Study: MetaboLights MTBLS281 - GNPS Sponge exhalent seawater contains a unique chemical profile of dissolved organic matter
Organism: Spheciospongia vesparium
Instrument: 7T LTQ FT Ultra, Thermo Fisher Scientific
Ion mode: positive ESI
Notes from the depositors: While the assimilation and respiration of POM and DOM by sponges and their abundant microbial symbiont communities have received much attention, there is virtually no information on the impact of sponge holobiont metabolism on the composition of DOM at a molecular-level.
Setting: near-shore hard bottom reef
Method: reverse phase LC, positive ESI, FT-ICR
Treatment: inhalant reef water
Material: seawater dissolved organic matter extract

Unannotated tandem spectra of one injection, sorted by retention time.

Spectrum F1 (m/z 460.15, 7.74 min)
442.176 = 999, 441.168 = 370, 443.173 = 265, 424.144 = 160, 414.130 = 134, 415.233 = 126, 416.163 = 121, 398.199 = 95, 424.902 = 92, 428.170 = 66, 399.220 = 66, 397.089 = 58, 451.331 = 54, 423.171 = 52

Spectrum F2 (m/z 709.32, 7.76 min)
691.130 = 999, 665.217 = 253, 692.047 = 227, 672.955 = 200, 609.211 = 104, 647.169 = 93, 673.517 = 80, 655.066 = 75, 648.347 = 64, 503.053 = 51, 700.671 = 50, 663.369 = 48, 613.015 = 48, 662.814 = 47

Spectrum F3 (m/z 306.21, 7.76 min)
288.107 = 999, 306.213 = 575, 289.176 = 250, 260.083 = 238, 262.050 = 185, 232.057 = 111, 270.155 = 85, 244.134 = 78, 261.132 = 69, 246.138 = 68, 278.030 = 53, 245.212 = 49, 274.073 = 48, 297.273 = 47

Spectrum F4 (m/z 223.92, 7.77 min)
205.989 = 999, 205.023 = 554, 178.062 = 127, 164.031 = 107, 165.041 = 106, 177.108 = 100, 207.004 = 87, 180.050 = 83, 162.995 = 79, 147.104 = 64, 195.040 = 59, 182.094 = 58, 181.073 = 56, 192.006 = 54

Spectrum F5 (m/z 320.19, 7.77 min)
302.074 = 999, 320.192 = 501, 274.162 = 217, 276.193 = 197, 303.092 = 181, 260.136 = 97, 258.111 = 79, 284.047 = 72, 261.055 = 70, 275.083 = 63, 292.172 = 51, 202.171 = 50, 256.062 = 49, 248.296 = 49

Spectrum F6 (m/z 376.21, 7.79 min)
358.131 = 999, 359.153 = 322, 314.262 = 303, 357.234 = 163, 332.179 = 105, 330.202 = 103, 315.170 = 83, 340.058 = 72, 331.128 = 66, 340.978 = 64, 312.185 = 55, 348.249 = 44, 316.173 = 42, 313.150 = 28

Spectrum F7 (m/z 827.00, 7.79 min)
808.246 = 999, 809.078 = 666, 782.090 = 298, 791.157 = 167, 764.311 = 150, 766.165 = 134, 783.348 = 126, 641.517 = 114, 810.303 = 114, 584.885 = 101, 761.022 = 99, 746.096 = 98, 815.596 = 83, 749.526 = 82

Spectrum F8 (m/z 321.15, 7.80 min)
303.105 = 999, 277.113 = 158, 304.094 = 140, 261.039 = 93, 275.090 = 87, 285.141 = 76, 289.054 = 71, 291.068 = 59, 259.257 = 57, 276.090 = 49, 293.125 = 46, 257.095 = 33, 249.123 = 31, 231.011 = 30

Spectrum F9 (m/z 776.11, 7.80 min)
758.189 = 999, 757.122 = 446, 732.291 = 443, 740.212 = 246, 766.225 = 136, 734.244 = 98, 695.263 = 94, 738.888 = 93, 759.400 = 88, 744.159 = 84, 479.282 = 78, 696.329 = 70, 688.212 = 70, 447.312 = 68

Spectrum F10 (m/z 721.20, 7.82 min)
703.108 = 999, 702.217 = 481, 685.061 = 185, 704.206 = 161, 677.324 = 159, 699.454 = 139, 686.085 = 108, 659.127 = 104, 641.169 = 80, 712.467 = 72, 674.753 = 61, 690.346 = 61, 606.460 = 53, 607.997 = 53

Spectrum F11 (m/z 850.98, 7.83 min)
832.241 = 999, 833.042 = 700, 806.312 = 210, 814.128 = 174, 836.653 = 136, 797.223 = 129, 814.995 = 100, 696.842 = 99, 768.141 = 85, 737.370 = 82, 569.125 = 77, 834.126 = 77, 711.914 = 75, 685.274 = 73

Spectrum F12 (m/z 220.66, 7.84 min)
202.038 = 999, 202.987 = 785, 176.137 = 175, 175.019 = 169, 174.091 = 152, 192.060 = 130, 192.990 = 128, 177.025 = 121, 204.034 = 113, 178.042 = 104, 190.044 = 91, 178.995 = 77, 204.960 = 72, 160.095 = 63

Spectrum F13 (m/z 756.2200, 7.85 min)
738.174 = 999, 712.079 = 220, 720.263 = 198, 737.293 = 190, 703.057 = 123, 739.070 = 122, 694.302 = 94, 715.806 = 92, 681.440 = 77, 712.885 = 76, 710.024 = 68, 702.222 = 67, 675.335 = 55, 711.324 = 55

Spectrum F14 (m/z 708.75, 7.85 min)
690.054 = 999, 691.075 = 697, 664.189 = 209, 672.078 = 172, 673.079 = 134, 654.252 = 86, 676.266 = 79, 692.077 = 73, 646.143 = 68, 665.321 = 67, 629.329 = 61, 576.158 = 54, 626.091 = 54, 637.273 = 50

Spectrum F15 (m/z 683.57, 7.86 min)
665.071 = 999, 666.252 = 390, 639.167 = 230, 647.136 = 177, 637.151 = 128, 640.271 = 122, 665.619 = 120, 648.154 = 92, 638.327 = 92, 620.997 = 75, 652.202 = 72, 667.242 = 63, 555.096 = 59, 622.286 = 56

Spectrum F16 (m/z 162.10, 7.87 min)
119.855 = 999, 118.856 = 333, 147.050 = 47, 143.991 = 40, 133.980 = 39, 136.962 = 34, 137.872 = 28, 145.118 = 22

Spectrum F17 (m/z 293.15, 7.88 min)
275.154 = 999, 274.132 = 111, 275.990 = 80, 177.040 = 80, 249.133 = 72, 247.214 = 71, 231.119 = 70, 257.108 = 49, 261.138 = 46, 233.057 = 38, 246.212 = 30, 248.110 = 30, 147.072 = 28, 195.222 = 27

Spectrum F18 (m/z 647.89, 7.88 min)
629.223 = 999, 630.162 = 779, 612.153 = 218, 631.159 = 187, 585.074 = 178, 611.222 = 166, 603.042 = 147, 604.290 = 145, 586.083 = 91, 602.173 = 77, 617.726 = 68, 601.071 = 66, 594.955 = 65, 587.433 = 56

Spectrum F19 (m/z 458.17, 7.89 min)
440.179 = 999, 439.155 = 488, 441.197 = 400, 414.144 = 271, 422.934 = 158, 413.229 = 147, 422.077 = 133, 412.131 = 102, 396.095 = 88, 395.124 = 63, 404.908 = 59, 415.203 = 58, 397.267 = 57, 394.148 = 52

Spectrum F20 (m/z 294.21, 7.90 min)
276.078 = 999, 248.075 = 122, 250.106 = 107, 234.162 = 100, 277.040 = 100, 258.161 = 73, 236.135 = 68, 266.230 = 47, 262.073 = 45, 232.198 = 41, 220.022 = 37, 250.956 = 36, 275.272 = 35, 230.109 = 35

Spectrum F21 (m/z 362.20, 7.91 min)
344.137 = 999, 318.132 = 672, 345.114 = 401, 343.165 = 205, 316.172 = 144, 319.190 = 120, 326.245 = 116, 317.198 = 111, 302.117 = 95, 327.034 = 91, 300.201 = 85, 246.056 = 64, 330.013 = 62, 334.144 = 52

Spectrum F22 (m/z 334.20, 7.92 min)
316.135 = 999, 288.136 = 392, 317.013 = 297, 290.113 = 191, 298.165 = 117, 274.033 = 88, 306.121 = 68, 302.019 = 65, 272.009 = 64, 260.078 = 52, 205.040 = 48, 299.044 = 47, 289.137 = 45, 221.021 = 41

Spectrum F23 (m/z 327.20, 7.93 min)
309.070 = 999, 132.990 = 998, 177.020 = 442, 221.036 = 287, 283.130 = 278, 310.006 = 230, 239.151 = 217, 281.116 = 212, 291.097 = 138, 263.097 = 85, 265.184 = 81, 299.141 = 61, 308.036 = 54, 282.093 = 52

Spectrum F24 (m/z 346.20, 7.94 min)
328.130 = 999, 329.150 = 529, 248.116 = 334, 300.112 = 230, 302.105 = 200, 234.148 = 111, 310.106 = 106, 301.195 = 94, 164.108 = 82, 284.130 = 81, 327.168 = 80, 282.137 = 72, 286.224 = 58, 258.099 = 57

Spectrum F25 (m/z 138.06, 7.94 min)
109.909 = 999, 95.943 = 300, 119.926 = 186, 121.074 = 128, 110.998 = 108, 96.920 = 79, 94.960 = 63, 123.025 = 21, 81.960 = 20

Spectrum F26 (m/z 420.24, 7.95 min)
402.196 = 999, 403.094 = 208, 384.171 = 120, 374.264 = 115, 376.181 = 100, 385.062 = 42, 360.151 = 41, 358.200 = 37, 356.088 = 37, 388.190 = 30, 375.141 = 28, 377.073 = 26, 366.151 = 22, 401.476 = 21

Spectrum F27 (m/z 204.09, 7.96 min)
186.011 = 999, 125.929 = 332, 167.936 = 312, 176.054 = 132, 158.074 = 129, 162.038 = 80, 187.035 = 72, 143.978 = 42, 138.029 = 38, 160.104 = 33, 172.048 = 29, 174.074 = 29, 161.021 = 27, 202.001 = 22

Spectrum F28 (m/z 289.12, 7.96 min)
271.080 = 999, 253.084 = 171, 270.130 = 96, 245.041 = 84, 243.031 = 59, 272.072 = 47, 228.134 = 26, 261.069 = 25, 244.110 = 24, 229.106 = 23, 227.089 = 22, 260.240 = 22

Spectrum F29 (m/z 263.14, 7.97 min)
245.105 = 999, 217.062 = 387, 246.005 = 127, 219.078 = 120, 244.146 = 116, 216.079 = 78, 221.128 = 72, 218.172 = 62, 235.061 = 59, 203.025 = 59, 233.150 = 55, 204.163 = 47, 189.152 = 45, 201.023 = 45

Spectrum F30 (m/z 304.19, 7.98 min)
286.133 = 999, 258.058 = 559, 287.172 = 168, 260.073 = 144, 216.053 = 102, 285.216 = 80, 244.113 = 78, 230.156 = 67, 242.169 = 65, 259.061 = 61, 188.121 = 51, 268.103 = 47, 149.935 = 45, 214.161 = 44
